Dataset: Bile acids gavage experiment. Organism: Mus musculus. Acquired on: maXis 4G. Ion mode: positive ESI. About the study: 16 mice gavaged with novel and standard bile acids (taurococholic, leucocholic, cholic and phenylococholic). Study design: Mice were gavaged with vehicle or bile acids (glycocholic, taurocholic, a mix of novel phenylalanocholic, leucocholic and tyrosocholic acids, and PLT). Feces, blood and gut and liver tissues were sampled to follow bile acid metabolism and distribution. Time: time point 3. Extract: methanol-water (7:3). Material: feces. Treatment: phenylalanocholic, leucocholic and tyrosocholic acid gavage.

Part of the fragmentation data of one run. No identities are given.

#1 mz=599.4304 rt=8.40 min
tall	337.204
medium	319.192; 338.203; 355.215
short	119.087; 173.142; 323.218; 325.208; 327.224; 337.151; 339.210; 341.205; 356.213; 597.297

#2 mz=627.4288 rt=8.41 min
tall	325.211
short	123.046; 133.089; 162.136; 212.159; 326.211; 327.218; 337.201; 339.220; 340.234; 349.211; 423.246; 624.501; 625.359

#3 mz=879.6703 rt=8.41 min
tall	337.205
medium	338.207
short	129.085; 147.104; 159.140; 177.113; 191.132; 205.146; 319.192; 339.204; 355.213; 356.211; 599.436; 712.400

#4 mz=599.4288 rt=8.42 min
tall	337.205
medium	319.194; 338.204; 355.211
short	105.077; 137.059; 140.065; 182.087; 283.114; 320.192; 325.211; 339.204; 340.163; 463.362

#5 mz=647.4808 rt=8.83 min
tall	337.233
medium	647.481
short	333.238; 338.236; 339.240

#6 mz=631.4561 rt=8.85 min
tall	327.225
medium	631.451
short	103.041; 133.091; 134.098; 135.123; 195.137; 223.065; 239.132; 247.035; 247.132; 325.215; 328.226; 628.372

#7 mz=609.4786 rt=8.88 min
tall	327.225
short	87.049; 101.078; 107.090; 164.924; 181.083; 207.102; 267.126; 325.205; 327.179; 328.234; 449.211; 589.399; 607.414

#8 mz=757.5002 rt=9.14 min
tall	133.088; 147.102; 177.114
medium	89.063; 129.099; 161.122; 175.133; 191.130; 192.129; 203.165; 205.143; 213.109; 219.162; 221.137

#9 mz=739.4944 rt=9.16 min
tall	133.089; 191.129
medium	89.065; 145.125; 147.104; 159.143; 161.118; 175.132; 177.115; 199.090; 213.110; 219.160; 235.158
short	231.157

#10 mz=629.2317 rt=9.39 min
tall	331.102
medium	343.097
short	123.078; 137.100; 149.095; 175.137; 223.087; 227.955; 251.128; 279.205; 317.123; 325.211; 332.109; 347.216

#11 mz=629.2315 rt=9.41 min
tall	331.101
medium	332.104; 343.103
short	89.069; 97.104; 119.083; 124.043; 221.120; 223.060; 309.125; 318.142; 344.100; 357.061; 627.422

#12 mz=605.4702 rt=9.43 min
tall	307.227; 605.472
medium	321.236
short	105.117; 125.079; 135.005; 189.131; 261.139; 284.902; 308.226; 309.126; 321.116; 322.245; 386.808
